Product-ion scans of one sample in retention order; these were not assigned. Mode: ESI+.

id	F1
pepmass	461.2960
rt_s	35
Peak m/z	Intensity
83.0633	45
93.0481	49
95.0637	46
110.0745	999
111.0768	51
138.0702	32
178.1384	337
223.1608	213
251.1559	54
END

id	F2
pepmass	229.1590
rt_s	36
Peak m/z	Intensity
68.0524	105
70.0689	999
96.0904	105
110.0668	110
111.0698	90
113.0393	172
125.0724	130
136.0564	179
164.0829	110
166.0972	92
END

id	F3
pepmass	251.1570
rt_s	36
Peak m/z	Intensity
70.0676	134
81.0476	112
83.0636	220
93.0476	290
98.0630	484
110.0743	999
122.0996	119
125.0741	619
167.1221	422
195.1176	802
END

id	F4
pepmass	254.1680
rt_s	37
Peak m/z	Intensity
70.0683	198
98.0633	633
122.0999	148
125.0742	820
126.0771	63
154.0780	71
167.1223	601
168.1236	55
195.1174	999
196.1193	103
END

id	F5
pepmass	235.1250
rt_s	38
Peak m/z	Intensity
70.0687	73
81.0479	123
82.0553	142
83.0634	231
93.0477	269
110.0745	999
111.0772	49
162.1067	46
END

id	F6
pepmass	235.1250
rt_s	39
Peak m/z	Intensity
70.0679	71
81.0475	102
82.0554	163
83.0630	225
93.0477	256
110.0744	999
111.0773	42
162.1065	55
235.1227	34
END

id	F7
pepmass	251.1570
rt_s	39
Peak m/z	Intensity
70.0679	110
81.0462	114
82.0554	99
83.0629	195
93.0476	256
98.0629	343
110.0744	999
125.0742	394
167.1213	314
195.1172	567
END

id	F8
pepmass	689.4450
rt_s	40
Peak m/z	Intensity
70.0689	60
110.0743	417
178.1377	187
183.1527	132
206.1323	44
211.1483	62
223.1602	455
229.1597	999
230.1621	81
251.1556	312
END

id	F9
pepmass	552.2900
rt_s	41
Peak m/z	Intensity
70.0677	56
195.0788	140
229.1594	66
296.1426	245
324.1385	49
342.1483	593
343.1491	91
439.2031	999
440.2064	218
552.2881	191
END

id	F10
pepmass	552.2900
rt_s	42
Peak m/z	Intensity
70.0676	54
195.0793	148
229.1595	84
296.1428	261
342.1486	660
343.1511	73
438.2152	47
439.2031	999
440.2054	226
552.2870	170
END

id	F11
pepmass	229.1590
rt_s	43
Peak m/z	Intensity
68.0525	64
70.0678	999
86.1001	187
91.0542	70
98.1007	67
103.0573	77
115.0565	93
118.0671	90
129.0685	110
156.0816	74
END

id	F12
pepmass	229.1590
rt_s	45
Peak m/z	Intensity
69.0715	123
70.0675	999
71.0683	130
84.0446	331
103.0512	233
115.0596	123
118.0669	159
130.0673	192
143.0776	180
156.0770	229
END

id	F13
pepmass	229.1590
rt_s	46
Peak m/z	Intensity
70.0675	999
84.0473	136
86.0989	99
91.0548	155
103.0575	182
115.0559	146
117.0653	124
118.0676	295
120.0819	135
143.0768	163
END

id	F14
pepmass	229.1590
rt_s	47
Peak m/z	Intensity
69.0712	129
70.0681	999
85.0429	215
86.0978	306
91.0565	235
103.0571	235
115.0600	168
117.0614	185
118.0730	201
167.0776	133
END

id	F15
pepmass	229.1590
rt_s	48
Peak m/z	Intensity
70.0690	999
86.0997	155
91.0564	257
103.0586	252
113.1013	125
115.0571	125
117.0652	112
120.0880	168
143.0788	104
154.0664	125
END

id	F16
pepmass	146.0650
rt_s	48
Peak m/z	Intensity
77.0409	110
89.0411	172
90.0495	124
91.0574	999
92.0612	87
104.0594	46
117.0610	342
118.0687	208
119.0696	53
146.0639	50
END

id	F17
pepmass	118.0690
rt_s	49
Peak m/z	Intensity
77.0417	999
78.0448	61
89.0418	68
90.0488	33
91.0575	590
92.0596	36
102.0495	48
103.0574	353
104.0575	36
118.0686	97
END

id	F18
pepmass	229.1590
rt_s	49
Peak m/z	Intensity
70.0675	999
86.1002	220
91.0560	264
115.0565	129
118.0685	112
128.0688	87
130.0691	105
156.0865	86
168.0749	80
188.1113	78
END

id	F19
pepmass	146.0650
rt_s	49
Peak m/z	Intensity
65.0413	47
77.0418	115
78.0442	43
89.0418	153
90.0482	128
91.0573	999
92.0614	52
116.0602	69
117.0607	374
118.0680	163
END

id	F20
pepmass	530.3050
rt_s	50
Peak m/z	Intensity
70.0682	544
120.0845	196
127.0901	999
128.0914	55
155.0854	488
183.1533	56
229.1596	818
230.1615	53
256.1500	42
284.1442	84
END

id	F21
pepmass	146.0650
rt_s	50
Peak m/z	Intensity
77.0406	88
78.0439	52
89.0409	148
90.0486	115
91.0573	999
92.0591	31
117.0603	340
118.0681	162
128.0596	31
144.0790	51
END

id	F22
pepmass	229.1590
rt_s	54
Peak m/z	Intensity
70.0684	999
84.0852	216
85.0445	265
86.1006	376
91.0567	336
113.1106	210
118.0655	210
120.0851	334
130.0673	241
141.1055	222
END

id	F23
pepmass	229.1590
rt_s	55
Peak m/z	Intensity
70.0682	999
84.0480	433
84.0844	234
86.0997	226
113.1110	235
115.0567	228
120.0832	250
125.0753	613
130.0686	280
143.0755	352
END

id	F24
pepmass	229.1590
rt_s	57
Peak m/z	Intensity
70.0682	999
72.0857	278
84.0476	276
85.0463	391
86.1000	384
113.1112	386
115.0586	223
125.0747	773
167.0760	376
181.0983	537
END

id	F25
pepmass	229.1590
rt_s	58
Peak m/z	Intensity
70.0685	859
84.0474	544
85.0431	373
86.1014	436
91.0592	164
113.1090	165
115.0552	241
125.0737	999
143.0746	164
181.1018	634
END

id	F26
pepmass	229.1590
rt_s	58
Peak m/z	Intensity
97.0801	62
103.0541	142
118.0722	78
120.0833	152
125.0748	999
130.0743	76
140.0545	94
153.1093	200
181.0994	623
182.1000	65
END

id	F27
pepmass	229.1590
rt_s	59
Peak m/z	Intensity
70.0687	476
84.0481	121
85.0440	151
103.0561	140
115.0583	134
125.0750	999
126.0761	161
130.0704	162
181.1013	662
212.2421	148
END

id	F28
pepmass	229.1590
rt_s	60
Peak m/z	Intensity
70.0684	467
80.0529	59
84.0480	164
86.1013	71
91.0592	62
98.0609	77
125.0734	999
143.0768	101
181.1028	453
212.2455	148
END

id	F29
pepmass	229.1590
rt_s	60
Peak m/z	Intensity
70.0691	606
84.0473	152
86.0981	164
98.0636	167
115.0593	122
125.0747	999
126.0779	111
153.1071	232
181.1027	464
212.2431	106
END

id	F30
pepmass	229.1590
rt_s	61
Peak m/z	Intensity
70.0676	553
84.0466	269
113.1111	70
118.0733	76
120.0826	57
125.0740	999
141.1066	72
153.1066	91
181.1012	340
212.2416	160
END

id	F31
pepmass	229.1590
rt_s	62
Peak m/z	Intensity
70.0670	564
84.0483	161
85.0429	80
98.0603	101
100.1117	77
125.0746	999
130.0641	153
153.1052	125
181.1014	466
212.2428	187
END

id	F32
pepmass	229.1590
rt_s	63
Peak m/z	Intensity
57.0729	114
70.0685	511
71.0702	102
71.0886	123
84.0451	325
125.0742	999
130.0645	106
153.1064	132
168.0857	107
181.1006	596
END

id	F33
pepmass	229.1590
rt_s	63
Peak m/z	Intensity
70.0680	507
84.0474	146
85.0398	291
98.0614	146
115.0572	154
118.0678	76
125.0757	999
153.1049	226
181.1006	414
182.1080	112
END

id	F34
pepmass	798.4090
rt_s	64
Peak m/z	Intensity
120.0845	150
136.0791	109
162.0958	154
233.1336	999
261.1291	555
275.1812	163
279.1399	96
303.1756	94
359.2028	165
376.1955	99
END

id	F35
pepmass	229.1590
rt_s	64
Peak m/z	Intensity
70.0676	932
84.0459	298
85.0401	95
91.0581	170
98.0616	170
115.0578	84
125.0733	999
130.0719	96
153.1108	112
181.1019	827
END

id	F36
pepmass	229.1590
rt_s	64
Peak m/z	Intensity
70.0683	429
84.0462	182
85.0394	116
91.0610	73
118.0597	96
120.0912	71
125.0734	999
153.1076	90
181.1014	581
212.2404	158
END

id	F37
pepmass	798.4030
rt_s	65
Peak m/z	Intensity
120.0842	140
136.0783	95
162.0952	138
233.1335	999
234.1370	98
261.1288	536
275.1810	166
279.1394	138
359.2021	167
376.1935	102
END

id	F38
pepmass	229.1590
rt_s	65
Peak m/z	Intensity
70.0691	326
71.0693	107
84.0470	136
98.0641	74
103.0595	73
125.0747	999
126.0776	148
153.1061	110
181.1002	418
212.2422	82
END

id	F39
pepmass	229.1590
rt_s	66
Peak m/z	Intensity
69.0741	83
70.0690	302
84.0473	220
125.0748	999
130.0670	97
141.1047	73
144.0847	66
153.1068	121
181.1020	563
183.0985	63
END

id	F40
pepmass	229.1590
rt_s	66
Peak m/z	Intensity
70.0686	552
84.0473	143
98.0631	97
117.0584	51
125.0741	999
130.0692	75
153.1055	87
167.0814	58
181.1024	542
182.1043	77
END

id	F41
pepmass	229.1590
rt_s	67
Peak m/z	Intensity
111.0558	41
115.0584	58
125.0736	999
125.1367	42
126.0768	108
141.1040	69
143.0763	69
153.1044	113
154.1047	74
181.1001	587
END

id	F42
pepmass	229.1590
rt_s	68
Peak m/z	Intensity
70.0678	286
84.0483	295
91.0548	158
103.0576	89
113.1059	257
120.0791	131
125.0747	999
153.1035	215
181.1033	568
212.2368	89
END

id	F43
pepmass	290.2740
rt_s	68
Peak m/z	Intensity
88.0791	999
103.0567	124
118.0901	236
130.0677	389
132.0484	97
132.0826	125
158.0668	270
178.1623	179
242.2519	893
243.2556	97
END

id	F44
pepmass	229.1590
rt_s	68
Peak m/z	Intensity
115.0580	168
125.0751	999
130.0694	164
143.0770	145
153.1077	173
155.0799	178
157.0780	133
167.0582	145
181.1037	541
203.0726	213
END

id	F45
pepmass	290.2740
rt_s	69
Peak m/z	Intensity
88.0794	999
118.0925	141
130.0690	878
131.0714	157
132.0482	254
132.0809	116
144.0894	111
158.0635	421
242.2538	849
243.2610	139
END

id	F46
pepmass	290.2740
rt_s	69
Peak m/z	Intensity
88.0787	999
103.0537	120
118.0906	113
130.0670	617
131.0760	105
132.0489	243
143.0756	100
158.0634	789
201.1034	140
242.2525	962
END

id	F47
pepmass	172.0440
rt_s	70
Peak m/z	Intensity
77.0419	191
91.0571	82
102.0507	163
115.0532	106
117.0680	85
127.8942	59
128.0534	290
130.0684	999
158.0611	198
159.0703	56
END

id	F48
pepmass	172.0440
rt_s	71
Peak m/z	Intensity
77.0077	63
77.0419	96
89.0424	104
103.0592	274
116.0696	72
118.0669	240
128.0662	102
129.0692	82
130.0697	999
146.0645	154
END

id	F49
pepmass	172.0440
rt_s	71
Peak m/z	Intensity
77.0436	333
89.0407	124
91.0598	65
103.0589	235
104.0498	138
116.0532	82
128.0531	238
130.0682	999
132.0495	118
133.0098	50
END

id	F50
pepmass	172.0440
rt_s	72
Peak m/z	Intensity
77.0412	278
91.0565	78
102.0483	39
103.0570	335
115.0572	63
128.0495	286
129.0575	53
130.0696	999
156.0903	64
158.0698	51
END

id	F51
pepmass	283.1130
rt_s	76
Peak m/z	Intensity
72.0819	144
81.0699	123
91.0575	245
115.0582	158
118.0698	303
126.1319	999
130.0698	454
142.0703	129
172.1314	146
196.0647	150
END

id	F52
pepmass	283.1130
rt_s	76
Peak m/z	Intensity
91.0554	166
118.0682	599
120.0881	236
126.1313	999
128.0493	155
130.0691	702
143.0792	178
146.0668	334
167.0647	151
209.1155	293
END

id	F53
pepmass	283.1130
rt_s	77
Peak m/z	Intensity
86.1013	201
103.0567	147
116.0655	146
118.0650	134
126.1300	999
127.1357	109
128.0536	107
130.0679	239
198.9363	134
209.1118	141
END

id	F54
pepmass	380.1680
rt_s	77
Peak m/z	Intensity
70.0678	420
86.0998	112
120.0843	85
130.0705	999
137.0760	78
140.1434	95
225.0768	90
227.1253	384
228.1259	269
255.1198	178
END

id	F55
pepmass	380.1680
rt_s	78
Peak m/z	Intensity
70.0673	750
82.0702	146
125.0798	203
130.0673	897
144.0473	225
146.0571	136
162.1262	146
163.0773	167
227.1232	999
228.1226	136
END

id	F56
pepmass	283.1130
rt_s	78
Peak m/z	Intensity
86.1009	149
111.0835	103
126.1280	440
128.0546	122
140.0533	999
140.1462	108
155.0691	180
167.0647	703
193.0815	169
195.0609	901
END

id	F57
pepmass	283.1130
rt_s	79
Peak m/z	Intensity
115.0580	108
121.0510	95
126.1315	214
130.0661	110
140.0528	686
141.0540	145
167.0641	450
182.0620	104
193.0796	104
195.0602	999
END

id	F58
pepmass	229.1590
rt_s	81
Peak m/z	Intensity
70.0669	299
134.0639	170
142.0738	179
152.0649	223
167.0762	797
168.0805	345
180.0860	999
181.0914	233
182.1003	740
183.1002	500
END

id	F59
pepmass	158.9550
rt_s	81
Peak m/z	Intensity
77.0415	246
91.0580	54
102.0445	81
103.0567	385
117.0646	46
128.0543	109
129.0615	93
130.0689	999
131.0730	213
132.0510	49
END

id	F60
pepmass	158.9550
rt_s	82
Peak m/z	Intensity
77.0428	187
102.0481	138
103.0566	450
117.0545	67
128.0512	208
129.0581	92
130.0680	999
131.0732	96
END

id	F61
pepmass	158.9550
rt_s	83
Peak m/z	Intensity
77.0420	167
89.0409	91
102.0505	64
103.0570	265
115.0561	47
117.0611	47
128.0487	97
129.0613	126
130.0688	999
131.0703	262
END

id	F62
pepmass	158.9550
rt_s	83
Peak m/z	Intensity
77.0424	185
102.0492	73
103.0574	167
128.0543	109
129.0575	44
130.0680	999
131.0701	77
END

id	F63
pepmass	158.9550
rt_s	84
Peak m/z	Intensity
77.0412	174
102.0491	104
103.0569	160
128.0538	75
130.0683	999
131.0684	168
END

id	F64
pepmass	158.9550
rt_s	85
Peak m/z	Intensity
77.0420	136
102.0497	108
103.0567	243
104.0588	34
117.0592	38
128.0533	108
129.0571	76
130.0690	999
131.0693	46
END

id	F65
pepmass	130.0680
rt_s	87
Peak m/z	Intensity
73.0127	48
77.0439	403
78.0452	77
89.0464	45
91.0594	82
102.0472	93
103.0572	355
104.0661	43
117.0527	153
130.0677	999
END

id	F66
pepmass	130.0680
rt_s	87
Peak m/z	Intensity
75.0221	67
77.0413	816
84.0490	117
90.0516	98
93.0570	50
98.9641	125
102.0445	114
103.0579	445
117.0622	87
130.0693	999
END

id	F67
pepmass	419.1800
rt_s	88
Peak m/z	Intensity
77.0403	49
79.0578	49
103.0573	219
107.0526	72
270.1173	143
271.1285	999
272.1332	116
282.1196	51
283.1279	91
419.1785	218
END

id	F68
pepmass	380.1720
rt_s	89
Peak m/z	Intensity
77.0419	83
79.0582	75
103.0570	534
107.0531	123
131.0532	50
180.1827	37
232.1170	999
233.1204	128
380.1669	104
END

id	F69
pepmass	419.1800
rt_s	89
Peak m/z	Intensity
77.0425	113
91.0578	90
103.0586	311
104.0596	96
107.0523	187
147.0571	102
270.1235	133
271.1271	999
272.1302	283
419.1813	205
END

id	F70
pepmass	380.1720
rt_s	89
Peak m/z	Intensity
77.0402	85
79.0562	116
103.0581	589
104.0627	49
107.0527	139
131.0528	37
180.1789	48
232.1177	999
233.1188	157
380.1737	146
END

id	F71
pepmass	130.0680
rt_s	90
Peak m/z	Intensity
77.0431	362
78.0459	201
79.0592	69
91.0573	58
99.9565	97
103.0567	522
104.0596	268
128.0532	92
128.0679	334
130.0677	999
END

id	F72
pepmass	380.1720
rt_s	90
Peak m/z	Intensity
77.0423	106
79.0561	151
103.0566	405
104.0504	50
107.0536	195
131.0548	75
180.1772	48
232.1171	999
233.1187	257
380.1747	146
END

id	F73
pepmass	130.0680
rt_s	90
Peak m/z	Intensity
50.0157	50
77.0420	336
84.0749	72
89.0472	84
91.0530	90
103.0501	364
103.0615	103
104.0580	50
117.0639	70
130.0674	999
END

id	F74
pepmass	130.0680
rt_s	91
Peak m/z	Intensity
74.0216	116
77.0431	834
78.0413	105
91.0587	139
102.0463	260
103.0571	318
104.0566	205
116.0639	184
128.0524	267
130.0689	999
END

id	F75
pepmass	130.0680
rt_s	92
Peak m/z	Intensity
74.0191	97
77.0429	560
89.0476	73
103.0582	618
104.0630	73
115.0502	68
115.9677	84
128.0521	126
128.0610	236
130.0695	999
END

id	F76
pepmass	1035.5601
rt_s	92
Peak m/z	Intensity
136.0790	407
198.2260	999
278.1213	440
299.2765	372
341.2825	316
354.2866	406
410.3072	248
455.3271	200
506.3389	247
507.3286	200
END

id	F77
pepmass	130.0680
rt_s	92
Peak m/z	Intensity
70.9966	84
77.0413	711
78.0479	63
102.0517	116
103.0560	488
115.0559	38
117.0595	121
128.0447	59
128.0553	122
130.0693	999
END

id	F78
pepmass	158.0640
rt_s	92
Peak m/z	Intensity
77.0414	181
102.0490	82
103.0566	203
128.0527	88
129.0599	70
130.0685	999
131.0719	91
END

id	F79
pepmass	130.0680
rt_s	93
Peak m/z	Intensity
77.0419	999
84.0856	32
90.0491	60
101.0434	31
102.0494	69
103.0566	356
105.0568	46
128.0523	44
130.0688	643
END

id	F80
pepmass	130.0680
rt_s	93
Peak m/z	Intensity
77.0414	984
77.1080	30
78.0434	228
102.0466	52
103.0584	379
104.0573	77
117.0593	75
117.0772	32
128.0552	46
130.0690	999
END

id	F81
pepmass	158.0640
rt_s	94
Peak m/z	Intensity
77.0415	216
102.0498	72
103.0574	224
128.0529	94
129.0603	66
130.0687	999
131.0726	77
END

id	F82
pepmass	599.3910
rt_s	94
Peak m/z	Intensity
107.0522	323
138.1316	628
139.1336	38
180.1780	40
237.2030	37
244.1750	334
245.1791	45
343.2440	999
344.2473	202
END

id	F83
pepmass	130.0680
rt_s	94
Peak m/z	Intensity
63.0218	43
77.0413	453
91.0586	54
102.0448	113
103.0559	376
104.0663	75
115.0616	87
118.0576	43
128.0512	78
130.0690	999
END

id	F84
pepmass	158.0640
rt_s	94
Peak m/z	Intensity
77.0417	200
102.0499	67
103.0576	225
128.0523	96
129.0609	77
130.0687	999
131.0719	74
END

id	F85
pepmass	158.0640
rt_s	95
Peak m/z	Intensity
77.0412	175
102.0483	74
103.0570	234
128.0521	110
129.0596	70
130.0687	999
131.0715	62
END

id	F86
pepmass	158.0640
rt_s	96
Peak m/z	Intensity
77.0415	155
102.0508	43
103.0577	168
128.0528	78
129.0613	47
130.0688	999
131.0690	42
END

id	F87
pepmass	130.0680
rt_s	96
Peak m/z	Intensity
77.0424	239
78.0444	108
91.0586	449
103.0509	264
103.0658	125
115.0582	286
117.0702	106
127.0553	252
128.0660	110
130.0702	999
END

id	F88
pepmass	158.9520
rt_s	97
Peak m/z	Intensity
77.0414	286
78.0471	45
91.0564	31
102.0500	96
103.0569	280
115.0561	32
128.0548	167
129.0578	63
130.0693	999
131.0726	132
END

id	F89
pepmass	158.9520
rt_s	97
Peak m/z	Intensity
77.0418	257
91.0569	45
101.0401	40
102.0471	118
103.0574	274
128.0423	72
128.0535	88
129.0578	49
130.0677	999
131.0751	56
END

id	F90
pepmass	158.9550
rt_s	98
Peak m/z	Intensity
77.0415	34
102.0503	74
103.0564	198
115.0571	35
128.0507	47
128.0764	44
129.0566	50
130.0694	999
131.0709	123
144.0486	43
END

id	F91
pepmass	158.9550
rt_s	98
Peak m/z	Intensity
77.0430	217
91.0570	157
102.0470	96
103.0580	227
115.0542	44
128.0562	109
129.0585	55
130.0687	999
130.9662	46
131.0764	70
END

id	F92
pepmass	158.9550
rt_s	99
Peak m/z	Intensity
77.0343	119
77.0419	312
102.0478	91
103.0573	220
104.0541	85
116.0573	90
128.0527	262
129.0600	199
130.0699	999
131.0736	126
END

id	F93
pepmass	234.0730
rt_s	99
Peak m/z	Intensity
110.0769	274
138.9566	206
151.0564	272
152.0675	296
176.0652	526
177.0744	353
178.0807	634
205.0681	915
206.0752	447
234.0724	999
END

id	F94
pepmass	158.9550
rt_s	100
Peak m/z	Intensity
77.0422	192
78.0404	46
91.0557	86
102.0502	230
103.0579	336
117.0611	58
128.0549	241
129.0657	83
130.0695	999
139.0927	47
END

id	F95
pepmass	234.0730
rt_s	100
Peak m/z	Intensity
81.0484	124
110.0743	181
176.0643	402
177.0724	324
178.0775	241
200.9147	184
205.0701	999
206.0743	453
218.9230	158
234.0744	809
END

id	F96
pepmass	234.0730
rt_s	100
Peak m/z	Intensity
134.8981	154
152.0657	390
176.0670	493
177.0755	388
178.0781	347
200.9141	141
205.0704	999
206.0798	372
218.9226	332
234.0710	913
END

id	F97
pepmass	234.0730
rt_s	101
Peak m/z	Intensity
151.0569	289
152.0662	383
176.0669	466
177.0726	473
178.0786	210
200.9072	354
205.0720	910
206.0753	498
218.9239	108
234.0738	999
END

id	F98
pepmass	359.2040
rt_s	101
Peak m/z	Intensity
97.0803	475
103.0578	474
103.0661	156
107.0532	224
153.0684	120
211.1474	999
212.1525	164
245.1349	169
246.1409	133
359.2013	810
END

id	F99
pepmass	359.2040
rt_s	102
Peak m/z	Intensity
77.0424	110
79.0577	121
97.0781	447
103.0582	507
107.0509	185
109.0799	118
211.1486	973
212.1473	222
245.1377	139
359.2007	999
END

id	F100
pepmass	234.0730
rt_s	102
Peak m/z	Intensity
110.0752	872
134.8980	573
138.9600	369
176.0650	394
177.0688	409
200.9126	548
205.0691	772
206.0782	615
218.9267	600
234.0707	999
END
